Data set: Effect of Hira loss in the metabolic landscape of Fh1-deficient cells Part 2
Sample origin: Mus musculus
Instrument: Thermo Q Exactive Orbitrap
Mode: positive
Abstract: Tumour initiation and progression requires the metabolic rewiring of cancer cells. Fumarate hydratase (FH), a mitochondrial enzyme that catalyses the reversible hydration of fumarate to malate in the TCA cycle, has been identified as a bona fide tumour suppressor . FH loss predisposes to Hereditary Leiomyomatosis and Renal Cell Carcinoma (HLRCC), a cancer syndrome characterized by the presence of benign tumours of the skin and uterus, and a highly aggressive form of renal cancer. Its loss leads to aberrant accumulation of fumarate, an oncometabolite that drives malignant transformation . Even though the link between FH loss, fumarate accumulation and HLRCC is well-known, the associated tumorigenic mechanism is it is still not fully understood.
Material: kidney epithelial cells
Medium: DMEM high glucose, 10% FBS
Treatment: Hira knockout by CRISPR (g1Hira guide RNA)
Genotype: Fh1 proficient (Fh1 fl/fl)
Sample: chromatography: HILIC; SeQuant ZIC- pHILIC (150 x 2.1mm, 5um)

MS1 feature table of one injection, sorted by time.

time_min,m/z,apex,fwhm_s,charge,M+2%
1.50,109.101,4.0e5,10,-,-
1.50,205.143,4.0e5,15,-,-
1.50,115.075,3.1e5,8,-,-
1.50,198.185,2.7e5,8,-,-
1.53,230.248,1.2e6,9,-,-
1.53,172.133,8.1e5,6,-,-
1.53,145.133,7.0e5,5,-,-
1.53,183.102,6.8e5,8,-,-
1.53,282.279,5.2e5,32,-,-
1.53,155.107,3.8e5,11,-,-
1.53,187.097,3.2e5,10,-,-
1.53,490.286,2.4e5,5,-,-
1.55,384.222,1.2e6,5,-,-
1.55,146.117,8.7e5,6,-,-
1.55,136.112,8.6e5,15,-,-
1.55,204.105,5.7e5,9,-,-
1.55,367.196,5.1e5,5,-,-
1.55,230.175,4.7e5,9,-,-
1.55,313.176,4.6e5,13,-,-
1.55,257.149,4.1e5,23,-,-
1.55,180.102,3.9e5,10,-,-
1.55,446.260,3.7e5,6,-,-
1.55,169.086,2.4e5,9,-,-
1.57,228.123,1.2e6,6,-,-
1.57,170.117,1.1e6,4,-,-
1.57,270.154,1.0e6,4,-,-
1.57,253.128,9.2e5,4,-,-
1.57,358.207,8.6e5,6,-,-
1.57,159.047,7.8e5,4,-,-
1.57,124.087,6.2e5,19,-,-
1.57,188.128,6.0e5,6,-,-
1.57,174.112,5.9e5,5,-,-
1.57,422.184,5.4e5,4,-,-
1.57,233.095,5.1e5,4,-,-
1.57,133.086,4.9e5,9,-,-
1.57,394.189,4.8e5,4,-,-
1.57,279.144,4.5e5,4,-,-
1.57,156.138,4.3e5,9,-,-
1.57,311.179,4.2e5,18,-,-
1.57,208.064,3.4e5,6,-,-
1.57,142.123,3.3e5,6,-,-
1.57,260.185,3.0e5,5,-,-
1.57,203.139,3.0e5,5,-,-
1.57,246.133,2.7e5,22,-,-
1.57,122.096,2.6e5,10,-,-
1.57,89.060,2.5e5,15,-,-
1.57,186.112,2.4e5,6,-,-
1.57,132.102,2.2e5,6,-,-
1.57,177.112,2.0e5,14,-,-
1.59,246.170,1.2e6,6,-,-
1.59,209.102,7.2e5,5,-,-
1.59,184.091,6.6e5,6,-,-
1.59,189.123,5.0e5,6,-,-
1.59,167.086,3.3e5,8,-,-
1.61,215.139,4.3e5,14,-,-
1.61,109.059,4.0e5,8,-,-
1.61,160.097,3.3e5,20,-,-
1.61,158.081,3.1e5,20,-,-
1.61,154.086,2.4e5,15,-,-
1.63,142.086,3.2e5,8,-,-
1.63,105.074,3.0e5,28,-,-
1.63,524.216,2.3e5,5,-,-
1.63,123.040,1.7e5,29,-,-
1.65,194.117,1.1e6,26,-,-
1.65,160.043,8.5e5,9,-,-
1.65,176.038,5.7e5,10,-,-
1.65,168.123,4.9e5,14,-,-
1.65,271.074,4.3e5,9,-,-
1.65,313.143,3.2e5,8,-,-
1.65,365.320,2.2e5,11,-,-
1.65,244.118,2.0e5,14,-,-
1.65,232.061,1.9e5,6,-,-
1.65,610.540,1.6e5,9,-,-
1.65,125.107,1.6e5,20,-,-
1.65,272.107,1.3e5,13,-,-
1.65,288.290,1.2e5,8,-,-
1.67,172.097,5.1e5,23,-,-
1.67,100.022,3.5e5,8,-,-
1.67,367.336,3.3e5,13,-,-
1.67,298.274,3.0e5,22,-,-
1.67,386.378,2.8e5,14,-,-
1.67,158.096,2.5e5,17,-,-
1.67,439.211,1.3e5,15,-,-
1.67,234.133,1.3e5,19,-,-
1.69,202.107,5.9e5,14,-,-
1.69,130.086,5.2e5,70,-,-
1.69,371.358,3.2e5,10,-,-
1.69,184.097,2.9e5,9,-,-
1.69,186.124,2.8e5,22,-,-
1.69,212.112,2.1e5,23,-,-
1.69,274.274,1.7e5,15,-,-
1.69,139.018,1.2e5,24,-,-
1.72,355.063,9.9e5,10,1,-
1.72,136.062,6.2e5,23,-,-
1.72,212.105,5.5e5,16,-,-
1.72,453.188,2.2e5,11,-,-
1.72,193.095,1.9e5,15,-,-
1.72,161.092,1.5e5,14,-,-
1.72,115.075,1.4e5,62,-,-
1.72,180.081,1.3e5,14,-,-
1.74,509.185,7.7e5,11,1,-
1.74,116.071,1.6e5,29,-,-
1.74,192.123,1.4e5,11,-,-
1.74,691.546,1.1e5,5,-,-
1.74,283.282,9.8e4,10,-,-
1.76,196.064,7.5e5,10,-,-
1.76,200.172,1.8e5,40,-,-
1.78,86.060,6.7e5,28,-,-
1.78,88.076,6.7e5,28,-,-
1.78,98.984,6.3e5,10,-,-
1.78,130.050,4.8e5,11,-,-
1.78,146.081,3.7e5,11,-,-
1.78,212.181,2.5e5,24,-,-
1.78,120.065,2.3e5,30,-,-
1.78,294.155,1.0e5,11,-,-
1.80,382.200,3.2e5,20,-,-
1.80,346.031,2.7e5,52,-,-
1.80,167.093,1.7e5,10,-,-
1.80,88.112,1.7e5,30,-,-
1.80,246.243,1.6e5,14,-,-
1.80,288.225,1.6e5,19,-,-
1.80,176.092,1.5e5,14,-,-
1.80,275.103,1.4e5,35,-,-
1.80,164.136,1.2e5,13,-,-
1.80,187.108,1.2e5,20,-,-
1.80,145.097,1.0e5,23,-,-
1.80,170.092,1.0e5,10,-,-
1.82,254.159,5.4e5,10,-,-
1.82,213.094,5.2e5,28,-,-
1.82,203.103,4.5e5,10,-,-
1.82,401.195,2.3e5,18,-,-
1.82,308.091,2.2e5,24,-,-
1.82,139.050,1.9e5,19,-,-
1.82,164.067,1.7e5,24,-,-
1.82,110.060,1.5e5,9,-,-
1.84,129.139,3.6e5,20,-,-
1.84,157.170,3.5e5,39,-,-
1.84,146.980,2.1e5,28,-,-
1.84,128.071,2.0e5,24,-,-
1.84,101.071,1.9e5,19,-,-
1.84,90.055,1.7e5,11,-,-
1.84,162.076,1.3e5,45,-,-
1.84,112.087,1.3e5,21,-,-
1.84,511.378,1.2e5,16,-,-
1.84,171.105,1.0e5,13,-,-
1.84,156.081,1.0e5,11,-,-
1.86,315.158,9.2e5,20,-,-
1.86,141.113,8.7e5,28,-,-
1.86,212.084,7.8e5,29,-,-
1.86,216.066,2.6e5,35,-,-
1.86,203.223,2.5e5,15,-,-
1.86,132.065,2.0e5,11,-,-
1.86,212.178,1.8e5,19,-,-
1.86,186.076,1.1e5,13,-,-
1.86,405.172,1.1e5,15,-,-
1.86,112.112,1.0e5,15,-,-
1.86,163.053,1.0e5,23,-,-
1.86,147.076,9.9e4,19,-,-
1.88,445.165,9.3e5,26,1,11
1.88,423.183,9.0e5,21,1,-
1.88,250.051,5.8e5,35,-,-
1.88,212.081,2.8e5,30,-,-
1.88,212.063,2.5e5,19,-,-
1.88,171.076,2.4e5,18,-,-
1.88,344.034,2.1e5,64,-,-
1.91,88.076,5.7e5,5,-,-
1.91,168.069,1.2e5,20,-,-
1.93,98.984,6.5e5,18,-,-
1.93,253.154,4.4e5,48,-,-
1.93,656.252,2.5e5,23,1,-
1.93,141.066,2.2e5,19,-,-
1.93,261.144,1.9e5,14,-,-
1.93,486.281,9.7e4,36,-,-
1.95,212.125,2.2e5,13,-,-
1.95,128.953,1.6e5,31,-,-
1.95,212.058,1.3e5,10,-,-
1.95,212.067,1.3e5,18,-,-
2.01,332.331,2.3e5,28,-,-
2.01,114.055,2.1e5,24,-,-
2.01,344.299,1.0e5,6,-,-
2.01,256.175,1.0e5,5,-,-
2.03,173.128,1.4e5,19,-,-
2.03,219.097,1.1e5,24,-,-
2.03,275.258,1.1e5,43,-,-
2.05,778.535,9.8e4,19,-,-
2.07,186.132,1.6e5,39,-,-
2.14,304.300,2.4e5,28,1,-
2.16,208.133,1.5e5,48,-,-
2.16,130.159,1.2e5,48,-,-
2.24,347.170,3.1e5,50,-,-
2.28,98.984,5.6e5,8,-,-
2.32,405.201,1.1e5,30,-,-
2.34,276.196,5.7e5,41,-,-
2.34,98.984,5.3e5,5,-,-
2.36,329.159,1.3e5,44,-,-
2.41,305.159,2.1e5,36,-,-
2.41,384.221,1.4e5,52,-,-
2.41,512.415,1.1e5,26,-,-
2.43,365.207,3.3e5,34,-,-
2.43,277.199,1.1e5,40,-,-
